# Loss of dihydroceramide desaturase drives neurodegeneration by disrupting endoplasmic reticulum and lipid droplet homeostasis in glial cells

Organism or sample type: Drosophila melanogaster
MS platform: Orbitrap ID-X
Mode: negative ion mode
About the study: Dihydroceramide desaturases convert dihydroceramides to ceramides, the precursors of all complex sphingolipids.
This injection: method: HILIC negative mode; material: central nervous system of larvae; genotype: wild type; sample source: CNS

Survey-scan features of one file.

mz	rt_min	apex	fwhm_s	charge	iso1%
111.020	2.82	2.9e4	15	-	-
134.893	2.82	2.9e4	28	-	-
93.009	2.85	1.1e5	7	-	-
126.905	2.85	5.9e4	28	-	-
246.057	2.85	4.4e4	69	1	6
196.065	2.85	3.0e4	71	1	7
92.928	2.85	2.7e4	39	-	-
96.970	2.88	1.6e5	6	-	-
83.025	2.88	5.2e4	13	1	4
136.892	2.88	4.3e4	17	-	-
68.014	2.88	3.0e4	16	-	-
98.967	2.94	7.3e4	17	-	-
83.025	2.97	5.0e4	19	1	4
96.970	3.10	1.9e5	30	1	1
112.985	3.19	6.8e4	43	-	-
96.970	3.23	1.7e5	8	-	-
93.009	3.23	1.1e5	30	1	4
135.945	3.23	5.2e4	28	-	-
91.030	3.23	2.6e4	13	-	-
97.041	3.26	2.8e4	9	-	-
68.014	3.26	2.7e4	24	-	-
91.022	3.32	6.4e4	19	-	-
164.071	3.35	7.8e4	7	1	8
126.905	3.38	5.3e4	24	-	-
164.071	3.44	1.7e5	11	1	8
134.894	3.44	6.7e4	17	-	-
200.048	3.44	3.5e4	11	1	8
92.928	3.44	2.9e4	24	-	-
97.041	3.47	3.3e4	21	-	-
128.035	3.51	5.0e4	41	-	-
98.967	3.54	8.9e4	22	1	1
94.981	3.57	1.9e5	8	-	-
96.970	3.63	2.2e5	19	-	-
98.967	3.63	9.2e4	7	-	-
112.985	3.66	6.8e4	20	1	2
91.030	3.66	2.7e4	11	-	-
226.996	3.69	1.8e5	24	1	5
126.905	3.69	7.0e4	17	-	-
179.056	3.69	4.4e4	7	-	-
135.030	3.69	2.8e4	7	-	-
94.980	3.72	3.6e5	20	-	-
94.980	3.72	8.4e4	20	-	-
128.035	3.72	6.5e4	58	1	5
135.945	3.72	5.0e4	22	1	3
88.004	3.72	3.4e4	9	-	-
68.014	3.72	2.6e4	30	-	-
83.025	3.75	4.9e4	35	-	-
88.040	3.75	3.6e4	7	-	-
89.024	3.75	3.4e4	13	-	-
91.022	3.78	1.2e5	24	1	11
129.019	3.78	2.7e4	39	-	-
254.016	3.82	2.6e4	18	1	6
166.054	3.85	1.2e5	9	-	-
91.030	3.85	4.8e4	35	-	-
88.040	3.85	3.7e4	30	-	-
267.074	3.85	2.6e4	11	1	9
93.009	3.88	1.2e5	30	-	-
135.030	3.88	4.8e4	7	-	-
97.041	3.88	3.2e4	20	-	-
94.981	4.00	3.5e5	26	-	-
166.054	4.03	1.4e5	15	-	-
91.022	4.15	1.2e5	17	-	-
83.025	4.19	4.5e4	24	-	-
94.981	4.22	3.7e5	9	-	-
166.054	4.22	1.4e5	9	1	5
93.009	4.22	1.2e5	7	1	3
126.905	4.22	6.9e4	32	-	-
112.985	4.22	4.8e4	22	-	-
97.041	4.22	3.3e4	19	-	-
114.936	4.22	2.7e4	59	-	-
195.050	4.25	1.0e5	6	1	6
74.025	4.31	2.6e4	11	-	-
242.078	4.34	3.3e4	11	1	6
88.040	4.37	3.7e4	13	1	4
93.009	4.40	1.1e5	9	-	-
94.980	4.40	9.0e4	19	-	-
93.008	4.40	2.8e4	15	-	-
203.082	4.43	1.2e5	9	1	9
245.043	4.47	4.7e4	7	1	5
116.928	4.50	5.6e4	15	-	-
166.054	4.56	1.4e5	9	-	-
116.071	4.56	5.4e4	13	1	12
88.040	4.59	3.7e4	7	-	-
175.025	4.62	3.8e5	11	1	5
94.981	4.62	3.4e5	9	-	-
116.072	4.62	1.5e5	7	1	4
91.022	4.62	1.2e5	22	-	-
126.905	4.62	6.8e4	7	-	-
175.023	4.62	5.4e4	7	1	5
175.022	4.68	4.1e4	9	1	6
114.055	4.71	1.5e5	11	1	10
166.054	4.71	1.3e5	11	-	-
126.905	4.71	6.2e4	17	-	-
88.040	4.71	3.4e4	11	-	-
112.985	4.74	3.9e4	15	-	-
99.020	4.74	3.7e4	41	-	-
114.056	4.78	3.7e5	7	1	4
89.024	4.78	2.8e4	17	1	4
114.055	4.81	6.5e4	6	1	4
166.054	4.87	1.2e5	19	-	-
88.040	4.87	3.5e4	15	-	-
97.041	4.87	3.0e4	9	-	-
91.021	4.90	2.7e4	21	-	-
83.025	4.96	3.4e4	28	-	-
97.041	4.96	3.1e4	21	-	-
116.928	4.99	4.2e4	36	-	-
110.985	4.99	2.9e4	11	-	-
194.906	4.99	2.8e4	38	-	-
93.009	5.09	1.1e5	11	-	-
180.066	5.12	2.3e5	9	1	7
180.064	5.12	3.5e4	11	1	6
91.030	5.15	3.8e4	6	1	4
245.078	5.15	2.8e4	11	1	6
88.040	5.18	3.6e4	19	-	-
94.981	5.24	2.8e5	9	-	-
166.054	5.31	1.1e5	45	-	-
94.980	5.34	3.2e5	8	-	-
128.035	5.34	3.9e4	25	-	-
91.022	5.37	1.2e5	32	-	-
97.041	5.37	3.1e4	21	-	-
124.006	5.44	1.3e5	8	1	9
93.009	5.47	1.2e5	23	-	-
118.049	5.59	2.6e4	9	-	-
118.051	5.63	1.3e5	9	-	-
93.009	5.63	1.2e5	8	1	4
74.025	5.63	2.9e4	78	-	-
94.981	5.66	4.5e5	19	-	-
91.022	5.66	1.3e5	13	-	-
126.905	5.66	6.6e4	62	-	-
88.040	5.66	4.2e4	23	-	-
99.020	5.66	4.2e4	40	-	-
112.985	5.66	3.8e4	31	-	-
91.030	5.66	3.2e4	28	-	-
83.025	5.66	3.1e4	9	-	-
98.025	5.66	2.6e4	92	-	-
346.055	5.69	2.6e5	9	1	6
93.009	5.75	1.1e5	18	1	5
91.022	5.78	1.1e5	16	-	-
93.008	5.78	2.7e4	26	-	-
168.028	5.81	3.2e4	13	1	6
315.081	5.84	3.6e4	11	1	9
146.044	5.87	2.9e5	7	1	14
88.040	5.87	1.8e5	5	1	5
128.035	5.87	1.5e5	13	-	-
188.054	5.87	3.7e4	11	1	6
128.034	5.87	3.0e4	13	-	-
146.046	5.90	1.7e6	11	1	6
306.076	5.90	7.0e5	11	1	8
102.056	5.90	8.2e4	11	1	4
88.040	5.93	3.7e5	7	1	3
117.019	5.93	1.1e5	7	1	4
88.040	5.96	8.2e4	7	1	12
93.046	5.99	5.2e4	11	1	4
174.040	6.02	1.9e6	9	1	8
154.062	6.02	9.4e5	9	1	6
174.038	6.05	3.2e5	9	1	13
154.060	6.05	1.6e5	9	1	6
130.051	6.05	6.8e4	9	1	5
174.037	6.05	5.1e4	9	1	14
112.985	6.08	3.2e4	11	-	-
371.071	6.08	2.5e4	7	-	-
132.030	6.11	2.2e5	5	1	8
132.029	6.11	4.3e4	9	1	8
131.046	6.14	7.7e4	7	-	-
145.062	6.24	2.8e5	9	1	5
145.060	6.24	5.1e4	7	-	-
662.104	6.24	4.0e4	11	1	21
127.051	6.24	2.5e4	7	-	-
487.179	6.27	7.8e4	9	1	20
474.147	6.27	5.7e4	7	1	13
473.163	6.27	5.1e4	9	-	-
91.030	6.27	3.0e4	29	-	-
98.025	6.27	2.7e4	47	-	-
341.109	6.29	5.5e6	9	1	14
94.981	6.29	3.5e5	11	-	-
93.009	6.29	1.3e5	21	1	5
496.179	6.29	4.8e4	9	1	14
171.004	6.29	4.7e4	10	1	20
855.240	6.29	4.0e4	9	1	29
112.985	6.29	3.8e4	35	-	-
516.158	6.29	3.4e4	9	1	17
270.813	6.29	3.1e4	10	-	-
377.086	6.29	2.7e4	9	-	-
130.087	6.29	2.6e4	50	-	-
341.102	6.32	5.0e5	9	1	12
683.225	6.32	4.1e5	7	1	24
171.006	6.32	3.1e5	10	1	3
404.105	6.32	2.6e5	9	1	11
384.115	6.32	2.0e5	9	1	14
91.022	6.32	1.5e5	29	1	7
513.123	6.32	1.4e5	7	1	17
126.905	6.32	7.3e4	36	-	-
128.035	6.32	4.8e4	23	1	5
99.020	6.32	4.7e4	47	-	-
363.091	6.32	4.1e4	12	1	13
387.114	6.32	3.6e4	9	-	-
74.025	6.32	3.2e4	12	-	-
178.051	6.32	3.0e4	16	1	12
83.025	6.32	2.9e4	25	-	-
102.056	6.35	5.5e4	9	-	-
